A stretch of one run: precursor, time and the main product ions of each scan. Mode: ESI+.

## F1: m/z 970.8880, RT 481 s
#m/z;Intensity
969.363;22
756.609;24
689.529;25
689.500;29
687.490;27
674.513;24
673.508;53
671.478;100
657.503;23
653.405;29
640.522;29
594.954;21
576.397;59
318.211;20

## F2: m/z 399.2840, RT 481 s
#m/z;Intensity
381.216;45
338.182;39
285.102;48
208.209;48
173.087;100
164.152;54
161.134;67
77.038;38

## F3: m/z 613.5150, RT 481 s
#m/z;Intensity
613.510;44
595.477;38
501.403;36
418.040;26
415.254;46
402.974;28
357.070;100
356.073;68
339.293;48
283.044;38
277.214;35
268.998;29
221.081;47
176.150;31

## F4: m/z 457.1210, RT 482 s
#m/z;Intensity
414.210;14
411.165;100
400.214;18
363.167;14
337.208;14
337.172;14
336.159;47
335.192;15
330.038;34
285.093;92
261.134;21
249.957;13
223.100;18
191.103;16

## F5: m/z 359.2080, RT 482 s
#m/z;Intensity
320.255;100
213.163;95

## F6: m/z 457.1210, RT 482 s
#m/z;Intensity
429.369;22
428.361;100
419.245;54
411.222;31
411.157;93
385.979;19
385.157;24
363.176;36
337.181;59
335.298;36
311.116;33
284.267;19
236.140;25
126.983;17

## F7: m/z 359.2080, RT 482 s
#m/z;Intensity
349.341;50
341.210;46
320.253;100
318.068;50
317.180;82
234.045;50
191.867;86
190.982;64

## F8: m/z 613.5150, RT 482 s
#m/z;Intensity
595.475;36
504.440;30
501.132;41
421.293;33
358.067;39
357.064;100
356.073;44
333.240;42
284.056;35
268.995;53
247.255;58
242.204;28
241.197;32
95.092;28

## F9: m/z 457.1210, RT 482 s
#m/z;Intensity
413.189;55
411.170;26
393.207;67
363.165;73
337.194;28
337.178;89
315.213;33
307.124;21
286.097;32
285.098;100
261.225;24
163.114;21
121.071;37
83.054;40

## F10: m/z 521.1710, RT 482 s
#m/z;Intensity
521.164;100
487.379;2
393.126;2
355.266;2
337.180;2
263.126;2
249.191;5
241.183;6
239.151;3
238.113;2
228.899;2
192.178;2
103.054;2
95.085;2

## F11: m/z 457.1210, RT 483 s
#m/z;Intensity
443.270;20
439.113;16
428.383;23
428.360;71
412.186;100
411.173;41
411.152;65
404.435;37
336.165;30
335.171;21
319.193;15
285.198;14
285.096;34
285.083;22

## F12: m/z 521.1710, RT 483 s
#m/z;Intensity
521.165;100
519.284;5
503.440;2
483.374;4
479.171;2
477.177;2
423.328;3
389.184;3
384.173;2
321.289;2
261.234;2
255.006;2
208.009;2
183.140;3

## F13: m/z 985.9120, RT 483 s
#m/z;Intensity
983.750;86
855.608;54
799.153;43
714.388;86
689.522;51
655.478;48
608.678;48
540.976;100
362.269;45
351.056;42
303.021;54
302.323;51
194.837;55
69.071;41

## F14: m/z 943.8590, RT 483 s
#m/z;Intensity
941.716;42
855.622;45
688.476;52
677.457;55
647.461;51
629.463;49
615.484;55
613.481;90
600.500;49
529.405;51
338.178;51
337.181;100
279.240;39
124.986;61

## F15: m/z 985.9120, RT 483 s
#m/z;Intensity
983.756;59
855.621;24
839.610;100
838.598;25
837.554;28
743.430;27
688.530;33
658.521;41
657.523;41
655.473;33
397.228;24
365.217;36
145.025;23
134.086;28

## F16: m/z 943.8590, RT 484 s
#m/z;Intensity
928.531;38
687.484;100
687.330;59
678.472;63
677.467;42
615.499;45
613.483;80
599.495;76
599.472;54
491.368;38
339.292;43
337.180;70
293.224;38
159.114;57

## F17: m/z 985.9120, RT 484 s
#m/z;Intensity
984.367;70
896.625;100
701.456;69
701.437;70
686.517;75
685.468;82
671.476;70
655.491;75
642.521;64
473.140;70
444.330;70
369.221;64
313.269;57
171.058;59

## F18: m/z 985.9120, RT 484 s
#m/z;Intensity
983.753;54
983.720;38
965.707;72
938.664;49
929.724;40
857.615;40
688.527;100
688.494;66
687.490;44
669.502;38
657.511;64
655.505;100
603.337;47
353.264;49

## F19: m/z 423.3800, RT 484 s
#m/z;Intensity
339.311;59
262.264;42
257.228;100
245.226;72
231.207;97
219.203;43
177.163;38
175.145;46
163.147;77
149.139;52
135.115;51
121.104;62
109.102;49
107.088;72

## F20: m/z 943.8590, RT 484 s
#m/z;Intensity
687.478;66
677.471;100
647.479;53
629.479;37
615.508;37
613.477;41
611.444;44
603.530;80
601.515;49
599.497;58
392.204;81
339.285;78
337.176;57
263.175;51

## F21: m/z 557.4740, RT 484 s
#m/z;Intensity
540.453;33
539.447;23
522.439;100
385.152;26
355.436;16
312.240;24
261.220;28
259.222;16
241.195;22
213.166;28
163.147;20
159.115;61
123.082;19
121.107;43

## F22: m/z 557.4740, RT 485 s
#m/z;Intensity
541.475;24
540.450;67
539.473;52
539.444;100
524.625;36
521.437;36
489.392;34
473.166;21
415.355;42
301.216;46
272.230;21
261.227;24
215.179;22
185.136;24

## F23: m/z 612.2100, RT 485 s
#m/z;Intensity
418.034;17
402.976;19
358.071;18
357.075;57
357.060;59
356.094;27
356.070;77
355.071;100
283.051;49
282.050;23
281.051;21
269.006;26
267.998;31
221.093;31

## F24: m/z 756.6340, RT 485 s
#m/z;Intensity
671.518;8
603.511;6
601.534;11
519.198;11
501.362;7
477.323;6
406.224;6
345.311;8
285.238;5
243.212;6
185.084;7
184.073;100
136.123;7
86.093;11

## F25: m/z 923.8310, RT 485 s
#m/z;Intensity
843.585;35
826.506;48
643.480;45
632.450;34
621.392;84
613.459;35
538.438;37
431.079;44
355.093;31
337.273;100
277.218;63
206.178;36
171.121;36
131.077;51

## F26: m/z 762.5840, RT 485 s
#m/z;Intensity
721.457;23
720.475;100
719.466;78
690.584;31
640.501;21
622.497;77
621.490;68
600.517;22
599.502;49
479.344;32
340.285;21
298.806;34
262.247;72
120.966;44

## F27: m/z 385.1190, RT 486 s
#m/z;Intensity
385.117;47
343.239;30
338.185;20
313.168;26
302.081;100
273.263;19
213.137;34
109.108;26
102.129;33

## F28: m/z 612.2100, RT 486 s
#m/z;Intensity
531.178;31
418.038;28
417.035;25
357.062;65
356.069;100
355.071;98
282.053;19
281.056;41
269.001;24
268.991;19
268.009;17
225.141;17
221.083;21
73.048;26

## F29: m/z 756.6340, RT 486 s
#m/z;Intensity
672.503;5
613.465;10
601.508;9
464.281;7
408.346;5
402.263;8
361.276;6
237.115;5
211.084;13
185.136;13
184.179;5
184.073;100
124.999;5
86.098;10

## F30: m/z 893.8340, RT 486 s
#m/z;Intensity
875.702;94
874.685;54
619.538;46
616.468;54
615.464;100
613.476;61
612.466;43
597.454;41
556.433;71
355.285;58
287.276;66
285.266;46
243.167;46
197.133;61

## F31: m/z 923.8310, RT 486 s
#m/z;Intensity
904.690;41
837.367;52
812.637;44
684.490;46
667.452;71
627.451;44
613.646;100
613.465;42
601.517;53
594.514;43
355.065;58
243.205;51
199.104;46
58.984;41

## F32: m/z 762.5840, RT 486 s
#m/z;Intensity
720.452;35
719.463;74
677.450;16
622.484;22
621.483;100
599.525;28
479.344;14
420.414;14
271.313;19
262.257;14
184.056;26
164.010;16
120.965;23
102.129;55

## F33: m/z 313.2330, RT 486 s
#m/z;Intensity
298.271;49
274.983;40
271.281;36
234.958;25
231.121;38
213.113;42
202.879;25
186.113;51
159.114;28
155.109;33
109.100;29
102.089;27
97.099;100
93.071;49

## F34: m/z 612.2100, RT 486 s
#m/z;Intensity
579.328;9
417.034;21
401.974;16
371.102;10
358.065;30
357.069;74
356.071;86
355.069;100
283.051;16
268.003;15
267.001;15
227.198;11
221.087;22
74.046;11

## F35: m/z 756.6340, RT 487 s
#m/z;Intensity
671.524;13
617.530;7
613.546;9
601.514;11
557.380;6
477.335;13
407.213;11
385.169;7
277.135;10
261.189;6
185.081;7
185.064;28
184.073;100
86.099;8

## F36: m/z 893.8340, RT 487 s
#m/z;Intensity
875.706;45
760.528;53
615.455;98
613.401;74
612.475;52
599.487;56
597.500;100
521.440;63
473.317;52
345.309;50
335.264;77
279.229;45
261.207;78
135.118;57

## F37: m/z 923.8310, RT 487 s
#m/z;Intensity
906.717;61
905.683;64
669.458;49
668.443;67
648.523;90
647.519;48
599.476;57
490.404;56
361.229;48
355.061;59
337.224;56
333.195;100
316.235;56
159.123;74

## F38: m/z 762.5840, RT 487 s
#m/z;Intensity
762.595;79
720.445;12
719.502;25
719.465;12
707.725;13
622.498;59
622.444;9
621.485;100
605.084;26
602.476;10
599.493;40
498.373;9
480.383;9
334.202;10

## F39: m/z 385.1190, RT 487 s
#m/z;Intensity
371.168;73
368.387;100
367.124;41
366.351;43
343.119;46
323.180;43
277.984;57
227.124;35
224.062;46
149.126;35

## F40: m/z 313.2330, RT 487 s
#m/z;Intensity
271.273;75
267.079;24
257.257;37
255.127;19
253.086;21
249.165;39
187.152;25
185.112;31
125.091;24
124.122;100
97.102;18
81.068;76

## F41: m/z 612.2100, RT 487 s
#m/z;Intensity
539.437;16
415.026;24
402.983;34
395.324;13
357.068;24
356.070;100
355.069;76
327.955;20
281.054;19
277.253;14
268.993;23
224.085;19
222.091;16
221.086;33

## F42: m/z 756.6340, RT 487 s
#m/z;Intensity
671.543;21
602.513;8
601.524;14
601.500;23
497.277;11
474.369;10
437.320;7
405.218;8
402.324;6
248.090;7
185.011;6
184.070;100
135.117;9
124.999;16

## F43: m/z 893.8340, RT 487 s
#m/z;Intensity
723.547;41
615.460;100
614.463;56
613.464;53
613.428;42
599.489;50
598.450;32
595.472;45
434.352;34
371.183;47
355.270;52
338.265;61
243.207;75
109.100;34

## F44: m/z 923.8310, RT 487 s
#m/z;Intensity
906.694;40
772.621;51
645.463;29
627.452;100
613.485;47
613.462;30
611.422;28
493.393;52
380.224;31
353.277;28
342.026;45
302.215;32
161.132;37
159.111;41

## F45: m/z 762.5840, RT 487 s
#m/z;Intensity
762.594;33
755.982;16
720.465;21
719.494;11
719.462;30
622.490;37
621.483;100
599.506;17
584.574;22
481.360;13
367.219;18
164.006;10
120.960;12
102.132;14

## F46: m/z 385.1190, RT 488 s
#m/z;Intensity
346.280;55
335.167;92
262.281;79
213.152;40
163.151;55
155.072;45
98.962;37
89.066;100
82.075;71

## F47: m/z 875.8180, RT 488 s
#m/z;Intensity
763.583;24
597.476;19
597.446;41
596.413;34
595.475;30
582.067;32
580.450;30
579.467;24
579.443;100
521.436;34
504.439;20
501.397;18
319.223;37
77.037;28

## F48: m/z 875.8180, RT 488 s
#m/z;Intensity
763.711;30
621.377;18
599.477;20
597.445;24
596.471;44
595.449;23
595.422;23
593.417;23
579.436;100
562.321;55
537.422;24
435.244;25
319.221;39
299.193;30

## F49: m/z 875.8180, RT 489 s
#m/z;Intensity
874.281;30
859.679;25
600.472;30
598.440;35
597.435;84
596.474;26
595.436;33
580.443;28
579.443;100
555.446;26
423.325;34
319.220;43
314.273;41
232.220;25

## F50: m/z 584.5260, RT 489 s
#m/z;Intensity
573.162;41
568.480;31
531.371;35
530.383;100
487.918;25
474.316;100
371.218;26
147.064;28

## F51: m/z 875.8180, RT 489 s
#m/z;Intensity
633.487;16
598.477;40
598.450;20
597.491;20
597.458;33
595.444;42
593.527;19
580.435;60
579.441;100
578.440;17
575.448;16
519.428;47
319.221;67
211.117;41

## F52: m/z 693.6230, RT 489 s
#m/z;Intensity
552.534;16
551.506;100
435.267;17
410.303;16
409.294;40
355.300;15
353.278;26
353.260;13
282.274;16
263.239;11
147.114;12
135.120;12
125.136;15
93.077;12

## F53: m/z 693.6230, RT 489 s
#m/z;Intensity
691.582;15
678.639;25
647.574;23
553.486;18
552.520;30
551.516;100
551.496;65
521.159;25
361.222;22
357.074;17
354.262;22
353.261;71
309.281;20
84.089;58

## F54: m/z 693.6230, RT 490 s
#m/z;Intensity
678.648;13
604.543;9
552.508;60
551.794;12
551.503;97
521.170;24
433.321;15
420.233;11
409.293;16
407.304;16
354.278;10
353.262;100
313.277;12
149.136;10

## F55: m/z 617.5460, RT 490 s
#m/z;Intensity
609.799;30
588.427;32
544.470;29
363.276;27
361.261;69
339.296;44
317.249;28
313.282;44
310.279;52
275.237;100
264.246;24
188.150;46
120.088;27
95.087;28

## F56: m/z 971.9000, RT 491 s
#m/z;Intensity
969.736;100
941.755;31
909.683;25
895.732;20
689.462;23
688.506;21
673.506;20
642.525;22
641.495;22
640.521;22
574.011;22
357.164;25
230.280;80
221.151;21

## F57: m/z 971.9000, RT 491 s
#m/z;Intensity
969.743;41
954.741;30
885.679;38
770.583;26
688.488;89
674.501;25
673.481;35
672.494;27
671.480;26
659.452;49
641.491;33
494.372;100
265.138;27
159.116;26

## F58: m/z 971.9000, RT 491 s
#m/z;Intensity
969.747;87
969.689;62
955.427;26
873.698;25
815.566;38
674.505;59
673.507;100
671.488;26
639.523;26
626.437;23
601.518;26
596.349;23
353.238;27
311.294;36

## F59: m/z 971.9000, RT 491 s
#m/z;Intensity
969.736;100
953.715;26
912.668;32
787.574;38
732.536;31
693.586;63
689.502;37
688.488;36
675.513;39
673.500;30
671.484;36
631.454;26
597.478;44
353.242;34

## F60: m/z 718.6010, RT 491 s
#m/z;Intensity
579.528;7
578.523;39
577.518;100

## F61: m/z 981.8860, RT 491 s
#m/z;Intensity
893.594;25
833.606;28
810.566;22
709.413;48
703.537;26
701.491;33
687.527;33
685.510;37
685.484;32
669.486;100
653.475;24
617.395;27
367.248;31
295.230;23

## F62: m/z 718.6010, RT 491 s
#m/z;Intensity
579.534;5
578.522;53
577.519;100
313.271;5

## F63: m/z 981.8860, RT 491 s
#m/z;Intensity
966.672;39
937.956;34
894.631;67
893.637;30
865.594;34
790.390;28
701.492;37
699.456;28
688.520;29
688.486;32
685.494;45
653.479;100
353.245;27
172.124;32

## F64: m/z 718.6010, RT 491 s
#m/z;Intensity
579.524;8
578.521;51
577.521;100

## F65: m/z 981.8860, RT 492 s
#m/z;Intensity
963.686;46
894.599;40
701.460;52
687.503;43
685.510;100
654.491;87
653.462;46
618.400;47
565.422;72
383.249;42
265.251;46
265.145;37
251.124;36
195.097;42

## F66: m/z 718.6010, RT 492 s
#m/z;Intensity
579.529;14
578.525;50
577.518;100

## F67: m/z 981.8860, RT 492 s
#m/z;Intensity
894.635;80
893.621;59
892.625;50
874.641;65
843.588;73
813.591;51
782.502;55
687.510;100
685.508;79
678.432;65
653.488;63
653.454;44
503.345;49
332.256;72

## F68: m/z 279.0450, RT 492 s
#m/z;Intensity
202.050;18
201.044;100
180.005;10
160.129;6
149.027;6

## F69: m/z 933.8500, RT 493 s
#m/z;Intensity
637.465;48
634.504;36
627.493;43
611.473;35
599.505;42
413.226;74
387.450;42
376.728;33
340.298;100
339.296;44
317.195;39
269.104;60
263.239;64
207.140;61

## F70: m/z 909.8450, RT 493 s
#m/z;Intensity
893.697;54
891.726;49
890.685;35
873.681;35
625.424;44
613.477;56
599.501;94
500.394;39
486.335;32
472.340;34
318.323;35
311.164;100
230.148;34
83.050;37

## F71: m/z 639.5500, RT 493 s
#m/z;Intensity
603.521;45
599.506;100
512.326;80
491.456;45
339.307;55
287.263;53
283.282;79
282.287;59
277.216;43
216.171;74
164.068;43
156.016;45
95.089;47
70.073;40

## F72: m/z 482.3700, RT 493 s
#m/z;Intensity
482.376;100
465.278;20
445.166;4
444.188;6
443.213;4
339.223;8
295.233;10
283.174;4
244.267;9
240.159;4
185.051;4
89.062;7

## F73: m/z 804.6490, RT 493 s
#m/z;Intensity
786.597;24
747.502;12
746.472;14
745.477;47
670.630;12
623.508;33
622.489;55
621.517;29
621.485;100
617.530;11
600.520;12
599.505;19
345.157;16
109.062;16

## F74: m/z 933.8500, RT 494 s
#m/z;Intensity
931.719;66
931.691;100
878.677;33
875.657;33
573.518;41
362.324;44
338.182;66
337.184;49
337.159;44
239.056;49
198.070;31
184.070;32
163.152;82
105.068;36

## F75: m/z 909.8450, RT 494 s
#m/z;Intensity
907.683;56
891.713;56
629.456;100
616.500;42
615.496;56
614.495;83
612.482;69
381.305;41
317.258;42
287.225;41
277.218;56
257.102;47
220.142;48
199.160;90

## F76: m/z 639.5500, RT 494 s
#m/z;Intensity
620.620;33
620.594;34
593.561;43
593.519;47
593.208;47
583.438;40
500.448;47
356.348;38
283.280;48
283.259;67
263.251;100
207.209;41
151.110;54
121.063;51

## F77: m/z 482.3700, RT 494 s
#m/z;Intensity
482.367;100
469.332;5
323.162;7
319.186;4
296.284;4
283.194;6
283.172;5
272.287;6
244.267;3
222.056;4
199.129;4
187.170;5
133.100;14
133.083;11

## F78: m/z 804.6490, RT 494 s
#m/z;Intensity
746.479;89
745.478;94
623.502;17
623.477;27
622.500;20
622.473;25
621.484;100
617.529;18
600.504;22
599.501;33
503.336;17
270.178;15
211.041;15
179.148;15

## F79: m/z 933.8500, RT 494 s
#m/z;Intensity
931.712;31
875.632;31
734.502;40
680.441;38
653.479;28
639.490;44
637.484;97
606.547;32
529.392;32
339.292;43
339.192;31
313.277;57
311.253;27
290.172;100

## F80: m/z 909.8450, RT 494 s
#m/z;Intensity
629.513;44
627.489;44
618.523;69
613.509;96
613.481;100
581.452;44
459.391;67
413.314;67
331.228;59
311.225;44
279.220;62
163.108;58
119.090;45
86.113;45

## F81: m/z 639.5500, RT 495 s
#m/z;Intensity
623.620;54
621.622;44
620.614;100
620.586;29
603.531;82
474.714;30
361.091;42
359.246;36
340.290;28
283.276;80
203.180;32
189.162;30
163.150;32
163.022;37

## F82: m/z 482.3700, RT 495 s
#m/z;Intensity
482.375;100
470.317;9
465.229;8
442.367;6
406.280;7
327.242;10
311.249;6
283.165;13
265.296;11
216.068;7
89.060;5

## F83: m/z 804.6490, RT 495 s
#m/z;Intensity
804.652;5
747.487;14
746.463;19
745.477;36
663.406;6
623.500;14
622.494;37
622.456;7
621.487;100
599.500;12
587.484;10
523.373;12
493.378;8
333.248;10

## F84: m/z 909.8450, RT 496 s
#m/z;Intensity
631.494;20
630.491;25
629.195;14
628.479;21
627.459;15
614.501;29
613.487;100
601.488;17
581.452;14
573.455;14
559.473;21
558.456;27
394.236;20
353.269;15

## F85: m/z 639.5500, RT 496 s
#m/z;Intensity
639.553;100
623.228;38
621.596;40
604.513;26
599.421;22
593.299;24
592.599;30
503.474;20
459.251;26
360.275;31
359.256;23
337.164;30
283.254;30
97.066;56

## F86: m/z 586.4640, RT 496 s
#m/z;Intensity
531.581;4
531.380;34
530.375;96
476.318;4
475.319;26
474.311;100
418.252;5

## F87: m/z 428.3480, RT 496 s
#m/z;Intensity
426.252;24
411.365;89
343.014;23
341.012;52
264.231;37
218.123;22
203.106;60
190.098;47
189.126;41
189.090;26
166.090;29
165.098;44
165.086;77
164.084;100

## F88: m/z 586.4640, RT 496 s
#m/z;Intensity
541.145;6
531.376;22
530.405;5
530.372;50
476.324;6
475.336;4
475.313;12
474.313;100
418.248;7
324.279;4
308.296;4

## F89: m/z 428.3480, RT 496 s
#m/z;Intensity
402.339;39
387.351;26
311.293;36
307.310;58
285.151;25
229.179;93
205.123;100
203.105;34
177.087;63
166.094;48
165.093;25
164.085;39
164.076;24
161.092;45

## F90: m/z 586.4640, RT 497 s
#m/z;Intensity
532.391;5
532.372;7
531.376;16
530.374;65
475.312;32
474.314;100
418.249;5

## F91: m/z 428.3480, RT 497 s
#m/z;Intensity
413.406;40
410.161;24
386.209;39
355.298;24
337.191;24
335.236;47
219.136;80
205.121;29
204.112;29
203.112;100
191.105;29
178.098;26
165.089;60
137.104;27

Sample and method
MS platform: Xevo TQ MS
Run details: run type: blank
Study: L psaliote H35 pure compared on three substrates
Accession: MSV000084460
